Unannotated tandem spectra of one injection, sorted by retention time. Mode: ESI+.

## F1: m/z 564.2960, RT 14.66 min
133.060 100
119.076 43
279.069 21
310.280 14
134.019 8
413.324 7
120.080 7
123.159 5
129.079 4
547.298 4

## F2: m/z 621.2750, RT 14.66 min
565.288 100
509.135 39
393.151 6
133.098 5
336.953 5
377.102 5
453.096 4
89.009 3
564.834 2

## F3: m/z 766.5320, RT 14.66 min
89.039 100
132.993 62
750.725 41
291.161 36
248.212 29
131.047 28
292.250 28
87.110 27
572.603 18
177.961 18

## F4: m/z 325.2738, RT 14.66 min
269.112 100
213.125 21
56.955 15
307.238 9
95.054 5
109.131 4
97.086 4
289.268 4
69.055 4
85.105 3

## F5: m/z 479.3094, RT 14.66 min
202.140 100
102.077 71
372.027 62
123.137 57
240.006 53
384.702 50
184.061 46
226.979 43
300.010 43
222.973 40

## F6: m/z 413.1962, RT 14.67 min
133.054 100
313.303 44
119.153 22
256.138 12
111.054 10
377.294 10
81.030 10
123.134 10
395.204 9
353.269 9

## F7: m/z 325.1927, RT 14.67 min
270.238 100
58.993 51
56.932 35
269.134 29
284.340 29
121.156 27
71.048 23
214.134 20
183.160 19
308.235 17

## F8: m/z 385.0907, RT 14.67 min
225.081 100
239.010 51
221.061 39
298.990 20
166.948 18
149.081 17
227.010 17
72.985 14
102.076 12
91.037 11

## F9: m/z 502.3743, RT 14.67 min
88.091 100
502.367 29
119.097 16
133.078 11
89.065 7
359.120 7
361.191 7
165.032 6
177.031 6
121.070 6

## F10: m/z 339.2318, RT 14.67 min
283.107 100
109.092 16
56.949 15
68.988 15
95.034 15
121.020 14
321.283 12
97.077 11
135.125 11
81.018 10

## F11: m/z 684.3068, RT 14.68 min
621.351 100
565.241 85
119.053 54
359.003 46
429.089 35
355.032 30
225.064 15
239.111 12
509.099 11
299.021 10

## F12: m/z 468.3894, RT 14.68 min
184.054 100
104.120 77
450.306 14
86.052 6
285.187 5
89.105 3
133.110 2
59.984 2

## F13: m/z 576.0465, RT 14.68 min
130.018 100
88.981 31
133.077 28
112.088 24
69.023 20
277.235 19
83.994 13
177.049 13
165.009 10
559.271 9

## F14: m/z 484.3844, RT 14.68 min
284.314 100
123.128 55
202.083 40
133.054 38
89.042 37
431.343 36
216.104 35
85.091 28
335.278 26
101.010 24

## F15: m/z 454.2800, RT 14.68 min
133.104 100
85.056 91
89.002 65
56.964 52
239.167 52
148.983 33
437.352 26
177.082 16
141.045 14
221.143 9

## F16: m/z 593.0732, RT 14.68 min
129.995 100
576.152 76
112.068 26
68.921 16
123.035 9
83.996 9
72.992 8
132.943 8
575.430 7
423.145 7

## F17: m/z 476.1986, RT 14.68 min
202.134 100
102.082 66
372.133 60
284.128 48
334.830 48
384.696 43
227.048 38
385.209 36
301.071 33
338.221 30

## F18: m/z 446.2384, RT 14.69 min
98.964 100
360.043 74
91.009 29
119.029 28
358.976 21
167.048 19
203.050 17
148.995 16
204.201 14
184.113 11

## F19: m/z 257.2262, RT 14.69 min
57.003 100
201.143 73
108.036 54
109.103 51
135.989 41
81.046 41
95.044 39
68.963 36
83.004 35
145.072 34

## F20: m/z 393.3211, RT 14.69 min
149.003 100
150.015 41
358.963 27
226.080 22
70.999 20
56.997 18
302.035 15
166.954 11
226.959 10
223.977 10

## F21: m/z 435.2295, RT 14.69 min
323.109 100
119.047 65
379.193 40
325.175 38
98.887 30
417.184 26
266.894 25
287.072 25
149.060 17
102.073 16

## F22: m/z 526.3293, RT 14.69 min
426.392 100
385.246 57
326.395 24
453.312 22
407.184 19
227.202 18
184.200 18
89.038 17
102.078 17
366.336 16

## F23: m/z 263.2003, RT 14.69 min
95.070 100
81.054 86
245.117 67
121.072 54
109.072 54
56.917 53
133.000 48
123.067 42
161.042 36
66.956 35

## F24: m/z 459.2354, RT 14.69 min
372.236 100
119.090 82
225.087 51
216.166 51
148.933 44
239.052 39
226.057 39
246.163 38
222.096 35
221.123 34

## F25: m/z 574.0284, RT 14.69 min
516.231 100
457.328 70
104.079 61
119.099 39
533.789 33
141.958 22
546.345 22
132.932 21
88.937 20
178.911 16

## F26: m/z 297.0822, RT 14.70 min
284.055 100
282.041 80
227.954 25
226.106 15
91.083 15
283.062 15
57.050 13
267.961 11
73.045 11
227.146 11

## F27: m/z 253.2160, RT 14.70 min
95.088 100
197.187 97
56.981 92
81.082 80
109.079 71
69.082 61
119.104 52
133.042 48
99.009 47
236.130 47

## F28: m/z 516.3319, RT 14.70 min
457.263 100
104.111 63
86.087 8
146.970 8
311.242 7
119.110 4
456.818 3

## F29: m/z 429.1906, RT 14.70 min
133.044 100
358.982 24
203.108 12
204.109 10
99.056 9
73.050 6
149.047 5
205.076 5
91.097 5
279.167 4

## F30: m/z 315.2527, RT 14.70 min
139.156 100
203.184 81
121.102 78
91.115 64
148.987 56
57.023 51
81.062 42
71.042 41
187.057 38
226.173 35

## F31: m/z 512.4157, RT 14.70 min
184.050 100
89.088 12
133.060 11
71.065 5
494.136 4
327.281 3
495.354 3
177.189 3
57.001 3
85.979 3

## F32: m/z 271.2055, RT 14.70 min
109.018 100
95.063 79
81.067 66
56.984 64
69.039 50
83.086 44
71.000 40
121.075 37
97.102 36
55.002 33

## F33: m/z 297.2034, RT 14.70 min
282.959 100
281.074 78
227.004 30
225.020 25
73.033 19
91.048 17
267.033 15
133.094 13
95.044 10
56.945 9

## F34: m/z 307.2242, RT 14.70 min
121.041 100
95.125 60
251.022 52
149.084 52
109.100 46
81.006 44
123.097 40
247.131 39
69.008 36
56.919 36

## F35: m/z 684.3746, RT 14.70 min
621.345 100
565.241 81
119.012 78
358.945 60
355.037 27
429.235 20
428.892 15
238.916 13
509.156 13
225.071 13

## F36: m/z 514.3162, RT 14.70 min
100.075 100
113.097 51
88.097 24
184.030 20
119.071 19
133.055 13
83.043 11
310.152 10
102.096 10
89.056 8

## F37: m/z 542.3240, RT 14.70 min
133.091 100
89.065 78
85.093 50
71.048 44
184.027 41
327.170 36
177.104 34
104.099 29
83.021 21
56.949 20

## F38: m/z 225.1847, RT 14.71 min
54.905 100
81.046 33
105.020 32
79.035 14
56.954 7
146.988 6
95.041 5
208.920 5
109.047 4
68.993 4

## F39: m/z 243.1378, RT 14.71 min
102.140 100
54.916 57
135.110 51
56.904 49
123.109 35
107.023 35
113.090 34
187.109 32
159.183 30
81.038 30

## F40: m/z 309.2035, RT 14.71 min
59.003 100
123.036 31
253.115 23
56.980 23
291.140 15
151.088 13
95.057 11
121.047 8
197.008 8
249.094 8

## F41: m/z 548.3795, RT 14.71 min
313.313 100
119.088 85
401.187 62
273.128 57
505.269 40
133.092 28
201.191 26
184.019 23
129.001 22
58.911 19

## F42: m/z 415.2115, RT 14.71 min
120.147 100
118.835 6
216.080 5
135.125 4
202.158 4
132.996 3
136.070 3
123.083 3
345.936 3
91.043 2

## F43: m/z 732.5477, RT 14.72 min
133.033 100
89.045 99
177.016 29
85.084 28
70.990 26
86.975 15
83.051 11
183.997 9
547.421 8
131.096 7

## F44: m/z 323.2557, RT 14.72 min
323.257 100
267.125 54
57.007 11
119.100 4
123.106 4
305.138 4
211.162 4
98.904 4
97.069 4
81.073 3

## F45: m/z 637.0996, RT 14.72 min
620.070 100
581.203 93
98.019 88
142.018 72
559.941 46
619.275 39
160.062 35
99.002 30
371.263 29
116.123 28

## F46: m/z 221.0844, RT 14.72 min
148.983 100
73.007 25
209.006 23
91.095 19
93.083 13
75.043 10
56.956 9
177.061 9
121.109 7
181.085 6

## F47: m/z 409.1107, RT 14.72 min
229.048 100
271.009 74
353.158 13
391.182 11
349.223 10
197.083 10
279.032 8
373.321 8
363.178 7
125.061 7

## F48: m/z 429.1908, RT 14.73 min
133.041 100
134.073 53
216.089 44
359.991 43
90.975 16
123.066 13
119.141 11
359.163 8
203.137 8
205.021 7

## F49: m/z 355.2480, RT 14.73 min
284.998 100
72.994 63
91.011 58
268.946 17
57.038 16
337.214 10
249.112 10
82.998 8
95.076 8
84.979 7

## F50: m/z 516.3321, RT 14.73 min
458.269 100
457.225 17
105.099 13
146.967 8
312.301 8
202.057 6
284.800 5
119.086 4
224.990 3
239.151 2

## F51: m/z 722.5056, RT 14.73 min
89.066 100
133.106 98
184.060 81
292.260 43
177.125 31
71.047 31
87.071 29
90.002 28
165.117 26
291.258 25

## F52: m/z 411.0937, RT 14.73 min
133.058 100
85.113 92
327.090 64
71.093 62
56.953 55
88.953 53
83.034 52
393.400 32
355.123 24
230.974 24

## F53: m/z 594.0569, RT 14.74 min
98.073 100
116.013 97
534.022 82
70.013 39
489.877 35
576.022 31
490.308 14
533.110 7
73.034 7
74.007 5

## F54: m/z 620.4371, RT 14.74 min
620.442 100
89.119 80
133.023 72
277.091 58
119.046 25
177.074 24
603.399 23
165.128 22
86.979 19
71.012 19

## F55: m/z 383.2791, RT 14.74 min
121.142 100
165.039 70
197.075 64
271.139 50
89.057 49
213.029 46
57.016 45
95.125 43
133.103 41
365.278 40

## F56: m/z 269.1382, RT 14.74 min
98.971 100
69.053 61
57.000 49
54.934 46
99.949 42
88.061 41
83.080 39
95.116 34
158.152 34
71.080 23

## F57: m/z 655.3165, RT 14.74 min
599.348 100
543.186 79
369.193 26
313.161 19
487.146 10
283.156 7
181.043 6
83.019 5
227.021 2

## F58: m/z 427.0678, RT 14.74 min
203.061 100
139.123 30
185.080 26
71.050 15
121.127 13
57.061 9
97.130 3
81.021 3
149.059 3
157.055 3

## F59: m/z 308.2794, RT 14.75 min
89.085 100
151.059 97
101.064 64
56.988 55
85.081 55
133.078 40
95.050 28
291.213 19
121.133 18
255.219 17

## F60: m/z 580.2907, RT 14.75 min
133.094 100
279.076 23
429.215 11
411.121 8
111.128 4
129.046 3
520.117 3
88.050 2
119.082 2
80.949 2

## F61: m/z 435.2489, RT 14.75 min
325.185 100
343.260 61
287.229 52
119.083 28
315.113 21
297.177 20
328.144 20
379.178 15
323.110 15
335.193 15

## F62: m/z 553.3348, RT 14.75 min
553.331 100
239.185 13
227.091 13
241.100 11
452.200 9
240.075 9
221.137 6
225.049 6
222.065 5
224.018 4

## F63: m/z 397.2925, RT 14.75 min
397.289 100
119.105 22
133.077 13
85.068 8
89.108 6
95.134 5
109.033 5
70.986 5
56.919 5
97.009 5

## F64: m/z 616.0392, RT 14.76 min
305.998 100
89.068 73
156.116 65
325.853 55
288.858 44
476.203 43
225.980 41
514.220 37
454.952 37
475.225 36

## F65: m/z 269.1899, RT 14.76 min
99.066 100
54.920 41
213.112 23
56.995 21
95.040 21
81.035 19
69.016 18
109.122 15
97.022 14
123.015 12

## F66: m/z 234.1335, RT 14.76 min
217.013 100
173.007 95
154.968 68
111.047 48
56.941 22
83.058 18
199.055 15
101.039 14
54.951 14
70.977 10

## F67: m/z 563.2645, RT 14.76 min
133.146 100
119.106 22
279.133 16
120.039 5
129.069 4
243.170 4
545.365 4
525.229 4
527.410 4
111.071 4

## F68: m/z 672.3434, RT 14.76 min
655.366 100
599.300 88
543.266 31
369.170 10
621.237 5
313.286 4
637.328 4
599.814 4
86.920 4
654.606 3

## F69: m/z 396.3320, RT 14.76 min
89.110 100
133.077 69
56.963 39
84.985 36
71.016 33
239.075 31
101.061 25
88.108 18
379.317 17
183.923 17

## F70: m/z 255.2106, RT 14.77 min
199.008 100
57.010 47
157.148 44
83.083 36
213.075 32
195.056 29
69.012 27
170.994 26
81.090 26
94.998 26

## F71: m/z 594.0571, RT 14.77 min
97.937 100
535.200 98
409.116 92
117.028 72
69.879 54
576.926 52
116.099 49
120.986 40
534.840 39
491.197 36

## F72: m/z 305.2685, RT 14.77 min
287.183 100
56.905 65
71.065 59
121.049 59
269.191 55
109.107 50
163.965 49
85.026 47
134.987 45
111.147 43

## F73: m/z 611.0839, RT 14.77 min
355.125 100
356.055 100
576.113 47
115.970 46
533.934 36
98.111 35
285.031 30
300.034 29
593.343 23
490.018 20

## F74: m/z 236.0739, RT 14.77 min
219.000 100
95.041 45
140.929 45
56.981 35
180.103 33
58.028 14
104.076 12
77.004 11
179.117 10
104.991 8

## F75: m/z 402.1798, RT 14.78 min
226.048 100
99.044 78
149.010 78
347.187 75
225.024 75
125.103 61
185.095 60
128.936 54
240.020 54
296.140 53

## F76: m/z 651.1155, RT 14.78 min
113.080 100
156.068 98
138.037 41
634.160 37
71.036 30
112.120 26
616.076 18
94.995 16
174.163 14
533.893 10

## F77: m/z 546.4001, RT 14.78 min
184.012 100
184.993 45
186.052 23
104.112 7
119.072 6
528.305 5
85.999 5
133.078 3
291.262 3
89.088 2

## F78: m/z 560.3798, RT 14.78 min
184.092 100
133.150 25
89.075 13
104.088 13
71.064 10
305.173 10
177.040 9
525.261 9
247.225 7
101.987 7

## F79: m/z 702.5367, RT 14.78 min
227.256 100
133.162 57
89.042 43
71.067 23
177.071 20
221.044 19
85.118 16
87.033 13
117.028 10
97.129 10

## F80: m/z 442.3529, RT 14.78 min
85.049 100
216.113 77
335.099 77
285.201 74
99.069 71
102.113 69
74.090 49
99.986 43
59.036 43
407.442 39

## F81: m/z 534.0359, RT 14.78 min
489.934 100
239.049 42
225.116 41
300.169 35
475.202 28
221.067 28
166.982 26
379.263 24
159.016 23
226.075 23

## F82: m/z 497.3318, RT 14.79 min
184.060 100
104.084 66
185.141 47
186.109 39
479.369 34
105.069 22
437.246 17
119.078 11
148.987 10
187.136 9

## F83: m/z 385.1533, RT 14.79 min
226.972 100
224.994 50
331.107 42
161.991 36
299.196 33
225.984 32
241.092 32
239.096 29
73.063 28
223.093 27

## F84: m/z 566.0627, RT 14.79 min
507.279 100
146.899 37
383.309 28
361.214 16
85.997 13
104.103 13
88.097 11
133.089 3
184.154 3
203.203 2

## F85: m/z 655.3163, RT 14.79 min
601.248 100
545.218 61
544.172 34
345.076 25
600.266 24
601.747 18
371.181 17
313.201 17
314.358 16
314.871 15

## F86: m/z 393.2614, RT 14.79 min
85.117 100
71.084 90
337.173 72
89.101 70
83.084 45
149.081 28
133.040 25
375.278 24
149.948 17
194.990 13

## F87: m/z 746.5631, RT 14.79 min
89.003 100
133.023 83
70.972 36
437.068 31
177.025 31
184.080 21
729.567 19
227.192 14
315.166 14
618.475 13

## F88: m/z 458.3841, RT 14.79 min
127.116 100
203.173 54
315.303 43
133.073 35
109.132 35
121.137 33
146.964 32
89.087 31
165.184 30
180.919 29

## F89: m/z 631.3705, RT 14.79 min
631.370 100
88.970 36
205.105 29
235.162 29
133.058 24
217.113 23
195.016 19
193.073 13
177.078 13
179.033 13

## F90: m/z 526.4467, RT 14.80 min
385.292 100
526.449 59
426.384 21
133.168 6
326.295 6
366.331 5
100.079 5
93.098 4
81.012 4
227.280 4

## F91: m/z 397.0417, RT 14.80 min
119.053 100
133.161 56
227.000 34
57.049 33
97.113 30
135.052 29
85.049 29
89.034 27
197.028 24
361.325 23

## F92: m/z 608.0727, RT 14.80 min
86.040 100
130.067 52
112.094 14
68.991 13
545.926 4
84.065 4
225.096 3
87.059 3

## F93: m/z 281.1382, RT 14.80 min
95.093 100
69.013 90
57.006 80
81.053 77
109.063 73
97.109 70
266.917 68
54.897 56
135.048 51
71.068 41

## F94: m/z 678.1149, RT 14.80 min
89.024 100
133.122 95
291.168 72
177.033 33
247.153 32
71.091 22
87.075 20
661.509 20
165.052 16
85.109 16

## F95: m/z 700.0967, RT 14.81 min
224.930 100
239.127 92
295.052 51
226.853 41
221.002 40
296.026 36
297.130 35
371.079 33
148.958 32
241.145 31

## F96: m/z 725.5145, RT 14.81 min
725.511 100
89.049 39
133.089 33
184.081 29
574.987 21
102.073 19
216.068 17
202.067 16
292.167 14
618.365 13

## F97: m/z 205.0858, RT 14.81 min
165.005 100
150.040 84
164.061 56
191.010 51
188.163 47
136.158 35
54.968 34
149.091 33
121.072 31
124.083 24

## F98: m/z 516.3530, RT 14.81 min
457.258 100
86.087 7
146.930 7
311.280 5
119.105 2

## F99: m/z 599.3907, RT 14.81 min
184.108 100
298.166 77
216.249 72
581.342 34
102.055 33
385.225 32
123.145 30
543.079 28
313.139 20
185.097 18

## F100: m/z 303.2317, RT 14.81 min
215.215 100
285.256 75
159.071 45
98.931 45
109.054 44
133.116 38
107.104 33
69.021 30
173.004 30
146.957 30

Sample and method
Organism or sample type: Homo sapiens
Acquired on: Orbitrap Eclipse
Preparation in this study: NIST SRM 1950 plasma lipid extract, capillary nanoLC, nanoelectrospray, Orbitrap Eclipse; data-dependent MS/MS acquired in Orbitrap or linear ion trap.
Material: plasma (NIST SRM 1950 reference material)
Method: MS/MS in quadrupole linear ion trap
Project: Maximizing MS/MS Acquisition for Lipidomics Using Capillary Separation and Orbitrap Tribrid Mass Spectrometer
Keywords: lipidomics, nanoLC, tribrid instrument
MassIVE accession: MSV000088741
